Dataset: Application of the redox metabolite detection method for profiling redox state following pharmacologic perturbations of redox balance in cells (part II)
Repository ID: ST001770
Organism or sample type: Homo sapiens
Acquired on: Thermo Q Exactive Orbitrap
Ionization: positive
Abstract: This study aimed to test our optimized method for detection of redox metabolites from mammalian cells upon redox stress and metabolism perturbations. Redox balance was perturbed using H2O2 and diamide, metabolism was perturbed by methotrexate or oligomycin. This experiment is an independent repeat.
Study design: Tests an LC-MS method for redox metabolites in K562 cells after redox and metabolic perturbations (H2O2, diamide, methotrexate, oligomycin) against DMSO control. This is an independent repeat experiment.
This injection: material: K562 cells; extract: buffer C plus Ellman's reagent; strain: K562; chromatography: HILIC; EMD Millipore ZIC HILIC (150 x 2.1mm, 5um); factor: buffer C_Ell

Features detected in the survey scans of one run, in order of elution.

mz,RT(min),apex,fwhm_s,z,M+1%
300.107,11.20,7.6e5,13,1,16
529.986,11.20,4.3e5,30,-,-
538.083,11.20,2.6e5,13,-,-
138.055,11.20,2.1e5,15,-,-
282.096,11.20,1.5e5,13,-,-
545.094,11.20,9.4e4,15,-,-
266.088,11.20,8.5e4,37,-,-
551.967,11.20,8.3e4,28,-,-
200.932,11.20,5.4e4,9,-,-
447.346,11.20,5.2e4,9,-,-
169.122,11.20,5.2e4,48,-,-
744.081,11.24,7.4e5,15,1,24
372.544,11.24,3.6e5,15,-,-
343.039,11.24,2.5e5,13,-,-
231.011,11.24,2.0e5,37,-,-
233.124,11.24,1.8e5,17,-,-
313.143,11.24,1.4e5,318,-,-
562.089,11.24,1.1e5,17,-,-
334.124,11.24,9.8e4,13,-,-
172.060,11.24,9.4e4,13,-,-
364.064,11.24,9.0e4,11,-,-
665.038,11.24,7.6e4,13,-,-
495.156,11.24,7.5e4,9,-,-
206.113,11.24,7.1e4,46,-,-
130.086,11.24,6.6e4,15,-,-
154.044,11.27,2.5e5,519,-,-
134.045,11.27,2.3e5,15,-,-
333.057,11.27,2.3e5,22,-,-
768.030,11.27,1.2e5,11,-,-
790.009,11.27,1.1e5,13,-,-
448.362,11.27,8.3e4,65,-,-
189.179,11.27,7.7e4,61,-,-
220.133,11.27,7.2e4,111,-,-
128.070,11.27,6.2e4,68,-,-
166.107,11.27,6.1e4,139,-,-
649.930,11.27,5.8e4,13,-,-
225.015,11.31,8.9e5,13,-,-
127.039,11.31,7.2e5,15,-,-
261.036,11.31,6.6e5,13,-,-
177.050,11.31,4.8e5,13,-,-
408.160,11.31,4.4e5,15,1,13
207.005,11.31,4.2e5,13,-,-
278.063,11.31,3.6e5,15,-,-
287.086,11.31,3.2e5,15,-,-
199.032,11.31,2.1e5,11,-,-
378.186,11.31,1.9e5,13,-,-
521.066,11.31,1.6e5,11,-,-
158.044,11.31,1.5e5,11,-,-
428.275,11.31,1.1e5,109,-,-
402.977,11.31,1.1e5,15,-,-
222.108,11.31,9.9e4,9,-,-
475.203,11.31,9.2e4,13,-,-
159.040,11.31,8.6e4,9,-,-
269.076,11.31,8.2e4,11,-,-
86.096,11.31,7.1e4,28,-,-
88.039,11.31,7.0e4,13,-,-
241.082,11.31,6.1e4,9,-,-
547.093,11.31,6.1e4,11,-,-
332.330,11.31,5.0e4,59,-,-
365.206,11.31,4.8e4,33,-,-
243.026,11.34,8.2e5,13,-,-
631.169,11.34,6.5e5,11,1,25
449.076,11.34,5.2e5,13,1,17
343.053,11.34,2.9e5,13,-,-
362.118,11.34,2.1e5,13,-,-
587.109,11.34,1.7e5,11,-,-
305.000,11.34,1.2e5,13,-,-
543.048,11.34,1.2e5,9,-,-
366.069,11.34,1.0e5,15,-,-
488.163,11.34,1.0e5,11,-,-
373.048,11.34,9.5e4,24,-,-
431.102,11.34,9.1e4,11,-,-
490.993,11.34,7.4e4,9,-,-
538.163,11.34,7.2e4,65,-,-
298.052,11.34,7.1e4,11,-,-
221.149,11.34,5.0e4,9,-,-
391.043,11.38,1.7e5,17,1,24
260.052,11.38,1.1e5,13,-,-
469.010,11.38,6.6e4,11,-,-
391.181,11.38,6.5e4,11,-,-
172.169,11.38,6.3e4,159,-,-
177.113,11.38,5.7e4,13,-,-
74.060,11.38,5.5e4,37,-,-
90.055,11.38,5.0e4,33,-,-
471.058,11.38,4.9e4,11,-,-
484.276,11.42,8.4e5,20,1,28
140.995,11.42,5.5e5,15,-,-
370.073,11.42,2.9e5,13,-,-
243.073,11.42,2.3e5,26,-,-
334.035,11.42,1.8e5,13,-,-
179.106,11.42,1.1e5,235,-,-
204.147,11.42,1.1e5,15,-,-
204.026,11.42,9.1e4,17,-,-
184.082,11.42,9.1e4,11,-,-
235.169,11.42,8.7e4,218,-,-
397.096,11.42,7.0e4,9,-,-
265.008,11.42,6.3e4,9,-,-
372.065,11.42,5.9e4,41,-,-
166.086,11.42,5.6e4,46,-,-
193.133,11.42,4.8e4,31,-,-
208.982,11.45,6.1e5,17,-,-
442.146,11.45,5.9e5,15,1,22
746.097,11.45,4.9e5,15,1,23
404.025,11.45,4.4e5,17,-,-
706.224,11.45,1.9e5,26,-,-
295.093,11.45,1.6e5,15,-,-
464.128,11.45,1.3e5,13,-,-
426.007,11.45,1.2e5,17,-,-
205.086,11.45,8.8e4,176,-,-
262.139,11.45,7.1e4,22,-,-
399.346,11.45,4.7e4,9,-,-
304.161,11.49,2.7e5,13,-,-
230.964,11.49,2.4e5,20,-,-
290.145,11.49,2.3e5,13,-,-
263.087,11.49,1.5e5,24,-,-
336.139,11.49,1.0e5,9,-,-
291.081,11.49,8.6e4,9,-,-
768.078,11.49,7.2e4,15,-,-
328.940,11.49,6.9e4,17,-,-
450.018,11.49,5.9e4,41,-,-
395.122,11.49,5.7e4,11,-,-
227.175,11.49,5.6e4,31,-,-
373.552,11.49,5.5e4,11,-,-
253.102,11.49,5.5e4,20,-,-
374.155,11.49,5.0e4,9,-,-
252.992,11.53,1.1e5,20,-,-
181.008,11.53,9.7e4,26,-,-
617.696,11.53,8.0e4,9,-,-
276.155,11.53,7.4e4,13,-,-
350.922,11.53,6.4e4,17,-,-
265.055,11.53,5.4e4,17,-,-
645.130,11.56,4.1e5,15,1,25
618.198,11.56,1.9e5,37,-,-
323.068,11.56,1.9e5,13,-,-
667.112,11.56,8.4e4,13,-,-
360.139,11.56,6.9e4,11,-,-
225.196,11.56,4.8e4,48,-,-
142.948,11.60,5.5e5,33,-,-
380.857,11.60,7.0e4,15,-,-
384.402,11.60,6.0e4,28,-,-
372.951,11.60,5.9e4,15,-,-
240.924,11.60,5.5e4,20,-,-
275.934,11.60,4.8e4,22,-,-
262.906,11.64,2.6e5,28,-,-
340.080,11.64,2.2e5,13,-,-
192.050,11.64,2.1e5,17,-,-
206.055,11.64,1.3e5,46,-,-
218.984,11.64,9.0e4,65,-,-
203.006,11.64,6.1e4,33,-,-
300.891,11.64,5.2e4,11,-,-
177.054,11.64,5.2e4,11,-,-
265.179,11.64,5.1e4,24,-,-
139.112,11.64,5.0e4,11,-,-
180.086,11.67,1.5e5,65,-,-
382.865,11.67,6.9e4,17,-,-
290.098,11.67,5.7e4,11,-,-
177.957,11.67,5.6e4,26,-,-
618.072,11.71,2.1e5,44,-,-
201.984,11.71,1.3e5,15,-,-
706.367,11.71,1.2e5,15,-,-
289.139,11.71,5.4e4,70,-,-
467.996,11.74,4.6e5,20,1,12
489.963,11.74,1.3e5,15,-,-
164.930,11.74,1.2e5,28,-,-
489.979,11.74,7.6e4,15,-,-
169.133,11.74,5.8e4,65,-,-
112.050,11.74,5.5e4,28,-,-
261.120,11.74,5.2e4,28,-,-
143.039,11.74,5.0e4,26,-,-
129.066,11.74,4.9e4,17,-,-
205.154,11.78,7.9e5,17,1,10
168.989,11.78,6.0e5,13,-,-
158.165,11.78,3.3e5,33,-,-
238.037,11.78,3.0e5,13,-,-
150.979,11.78,2.9e5,13,-,-
190.971,11.78,2.8e5,13,-,-
212.953,11.78,2.4e5,13,-,-
383.399,11.78,2.0e5,100,-,-
129.138,11.78,1.9e5,33,-,-
175.119,11.78,1.3e5,37,-,-
164.128,11.78,9.6e4,26,-,-
484.115,11.78,9.1e4,15,-,-
669.078,11.78,8.1e4,13,-,-
332.912,11.78,7.3e4,11,-,-
679.103,11.78,6.3e4,9,-,-
192.005,11.78,6.1e4,9,-,-
186.016,11.78,5.8e4,9,-,-
152.092,11.78,5.0e4,26,-,-
177.113,11.78,4.9e4,41,-,-
454.096,11.82,4.0e5,13,1,21
234.076,11.82,3.3e5,37,-,-
617.947,11.82,2.6e5,46,-,-
657.122,11.82,2.3e5,13,1,21
617.822,11.82,1.8e5,39,-,-
706.082,11.82,1.7e5,39,-,-
399.144,11.82,1.4e5,46,-,-
309.165,11.82,1.3e5,17,-,-
476.078,11.82,8.3e4,11,-,-
112.112,11.82,7.9e4,22,-,-
749.081,11.82,7.9e4,11,-,-
651.106,11.82,6.8e4,11,-,-
277.102,11.85,9.5e5,13,1,10
259.092,11.85,2.7e5,15,-,-
147.113,11.85,2.3e5,11,-,-
705.938,11.85,1.4e5,31,-,-
130.086,11.85,1.2e5,13,-,-
619.165,11.85,1.0e5,15,-,-
129.102,11.85,5.8e4,9,-,-
72.081,11.85,5.6e4,35,-,-
590.089,11.89,1.7e5,15,-,-
308.081,11.89,1.1e5,16,-,-
285.068,11.89,1.1e5,11,-,-
298.186,11.89,8.4e4,13,-,-
339.263,11.93,9.1e5,104,1,21
284.196,11.93,6.3e5,102,1,16
299.013,11.93,1.0e5,26,-,-
257.153,11.93,9.7e4,28,-,-
150.112,11.93,8.9e4,150,-,-
464.373,11.93,7.8e4,57,-,-
702.898,11.93,7.5e4,9,-,-
271.053,11.93,6.0e4,11,-,-
290.123,11.93,5.6e4,52,-,-
285.182,11.93,5.5e4,26,-,-
152.128,11.93,4.9e4,11,-,-
532.384,11.93,4.9e4,37,-,-
194.084,11.96,4.3e5,209,-,-
262.050,11.96,3.4e5,33,-,-
528.941,11.96,3.3e5,30,-,-
620.898,11.96,1.5e5,22,-,-
322.076,11.96,1.4e5,13,-,-
706.224,11.96,1.3e5,9,-,-
626.902,11.96,1.1e5,17,-,-
253.102,11.96,6.3e4,17,-,-
282.221,11.96,5.5e4,55,-,-
384.402,11.96,5.4e4,9,-,-
153.091,11.96,4.9e4,41,-,-
536.948,11.96,4.8e4,9,-,-
308.090,11.98,6.4e4,38,-,-
604.921,12.00,3.1e5,17,1,25
520.969,12.00,2.1e5,17,1,29
227.066,12.00,5.7e4,11,-,-
523.971,12.04,6.0e5,17,1,21
524.955,12.04,4.6e5,15,1,19
563.948,12.04,4.0e5,17,-,-
522.921,12.04,2.0e5,20,-,-
97.027,12.04,1.6e5,15,-,-
540.933,12.04,1.2e5,17,-,-
158.096,12.04,9.7e4,189,-,-
372.947,12.04,8.0e4,11,-,-
139.018,12.04,7.9e4,48,-,-
212.081,12.04,7.5e4,13,-,-
827.753,12.04,7.4e4,13,-,-
171.099,12.04,6.5e4,13,-,-
125.000,12.04,5.9e4,22,-,-
611.183,12.04,5.4e4,11,-,-
968.942,12.07,5.6e5,13,1,19
444.031,12.07,3.6e5,28,-,-
990.917,12.07,2.6e5,13,1,32
97.029,12.07,2.4e5,20,-,-
405.008,12.07,2.4e5,20,-,-
422.035,12.07,2.0e5,20,-,-
277.031,12.07,1.8e5,20,-,-
258.073,12.07,1.7e5,17,-,-
985.969,12.07,1.6e5,13,-,-
322.089,12.07,1.4e5,15,-,-
204.086,12.07,1.1e5,20,-,-
337.008,12.07,6.7e4,15,-,-
252.062,12.07,6.5e4,9,-,-
174.128,12.07,6.2e4,111,-,-
230.174,12.07,5.1e4,9,-,-
244.117,12.07,5.0e4,28,-,-
265.179,12.07,4.9e4,9,-,-
172.097,12.07,4.6e4,35,-,-
226.158,12.07,4.6e4,9,-,-
259.021,12.11,5.0e5,17,-,-
621.938,12.11,3.9e5,13,1,25
776.949,12.11,2.4e5,11,-,-
212.086,12.11,2.2e5,26,-,-
212.043,12.11,1.9e5,15,-,-
207.005,12.11,1.6e5,13,-,-
240.142,12.11,1.6e5,218,-,-
338.030,12.11,1.5e5,13,-,-
530.033,12.11,1.4e5,17,-,-
288.083,12.11,1.3e5,15,-,-
184.065,12.11,1.2e5,22,-,-
213.015,12.11,1.0e5,15,-,-
798.930,12.11,9.9e4,13,-,-
396.045,12.11,8.6e4,11,-,-
726.993,12.11,8.0e4,11,-,-
138.055,12.11,7.9e4,26,-,-
218.974,12.11,7.7e4,13,-,-
230.042,12.11,7.3e4,15,-,-
325.042,12.11,7.0e4,13,-,-
642.870,12.11,6.8e4,9,-,-
145.049,12.11,5.4e4,28,-,-
114.055,12.11,5.2e4,22,-,-
208.045,12.11,5.0e4,11,-,-
439.938,12.11,4.8e4,9,-,-
176.994,12.14,7.6e5,11,-,-
243.026,12.14,7.6e5,15,-,-
225.015,12.14,5.3e5,15,-,-
314.963,12.14,5.0e5,15,-,-
417.969,12.14,3.8e5,15,-,-
127.039,12.14,3.4e5,15,-,-
386.060,12.14,2.8e5,11,-,-
824.970,12.14,2.8e5,17,1,22
264.071,12.14,2.3e5,11,-,-
637.915,12.14,1.4e5,13,-,-
142.938,12.14,1.4e5,20,-,-
724.071,12.14,1.1e5,11,-,-
137.983,12.14,9.9e4,9,-,-
109.028,12.14,9.4e4,15,-,-
584.956,12.14,8.9e4,9,-,-
157.013,12.14,7.9e4,9,-,-
111.008,12.14,6.9e4,9,-,-
648.887,12.14,6.2e4,13,-,-
152.056,12.14,6.0e4,24,-,-
190.034,12.14,5.9e4,15,-,-
330.937,12.14,5.8e4,9,-,-
475.167,12.14,5.5e4,11,-,-
74.060,12.14,5.3e4,61,-,-
439.952,12.14,5.0e4,9,-,-
340.018,12.14,4.9e4,22,-,-
740.844,12.14,4.8e4,9,-,-
489.182,12.14,4.8e4,11,-,-
238.092,12.18,4.4e5,20,-,-
193.034,12.18,3.9e5,13,-,-
139.002,12.18,2.8e5,13,-,-
175.023,12.18,2.4e5,13,-,-
147.029,12.18,2.2e5,13,-,-
846.949,12.18,1.7e5,17,-,-
129.018,12.18,1.7e5,13,-,-
364.202,12.18,1.3e5,17,-,-
632.976,12.18,1.2e5,11,-,-
680.997,12.18,6.2e4,15,-,-
862.917,12.18,6.1e4,11,-,-
262.887,12.18,5.8e4,11,-,-
384.076,12.18,5.7e4,11,-,-
362.984,12.22,8.8e5,22,1,8
256.030,12.22,1.8e5,17,-,-
297.056,12.22,1.2e5,20,-,-
482.934,12.22,1.1e5,13,-,-
360.068,12.22,9.8e4,11,-,-
340.062,12.22,8.9e4,15,-,-
698.970,12.22,8.8e4,15,-,-
320.060,12.22,7.7e4,11,-,-
230.990,12.22,6.2e4,20,-,-
274.040,12.22,5.3e4,11,-,-
233.654,12.22,4.7e4,13,-,-
618.197,12.25,1.0e5,7,-,-
238.180,12.25,5.6e4,87,-,-
710.506,12.29,3.2e5,30,-,-
212.105,12.29,1.1e5,9,-,-
702.979,12.29,6.9e4,13,-,-
290.123,12.29,5.0e4,17,-,-
198.128,12.29,4.9e4,15,-,-
384.402,12.29,4.7e4,22,-,-
178.122,12.29,4.6e4,24,-,-
709.790,12.33,7.5e5,50,1,9
710.219,12.33,6.9e5,57,-,-
621.317,12.33,6.4e5,44,-,-
621.443,12.33,6.1e5,41,-,-
710.363,12.33,5.7e5,37,-,-
621.568,12.33,4.6e5,37,-,-
621.192,12.33,4.2e5,48,2,76
464.080,12.33,1.9e5,11,-,-
621.818,12.33,1.3e5,41,-,-
618.322,12.33,8.4e4,9,-,-
112.050,12.33,8.2e4,11,-,-
372.035,12.33,6.5e4,11,-,-
131.162,12.33,6.0e4,100,-,-
967.956,12.33,6.0e4,13,-,-
372.065,12.33,5.4e4,26,-,-
400.969,12.33,5.4e4,17,-,-
625.919,12.33,5.2e4,24,-,-
171.099,12.33,5.2e4,28,-,-
365.206,12.33,5.0e4,57,-,-
193.133,12.33,4.8e4,65,-,-
191.164,12.36,1.3e5,209,-,-
606.084,12.36,9.8e4,13,-,-
823.986,12.36,8.9e4,15,-,-
845.965,12.36,8.9e4,15,-,-
464.373,12.36,6.7e4,30,-,-
621.067,12.40,1.9e5,43,-,-
172.097,12.40,5.2e4,28,-,-
177.113,12.40,4.8e4,11,-,-
546.987,12.40,4.7e4,17,-,-
290.268,12.40,4.6e4,83,-,-
505.973,12.43,5.4e5,24,-,-
505.960,12.43,4.4e5,24,-,-
709.647,12.43,3.2e5,46,-,-
185.128,12.43,2.1e5,22,-,-
521.938,12.43,1.1e5,33,-,-
603.937,12.43,1.1e5,28,-,-
218.113,12.43,9.9e4,28,-,-
404.024,12.43,8.6e4,24,-,-
351.150,12.43,6.3e4,11,-,-
163.107,12.43,5.4e4,22,-,-
250.188,12.43,5.3e4,9,-,-
522.987,12.43,5.3e4,20,-,-
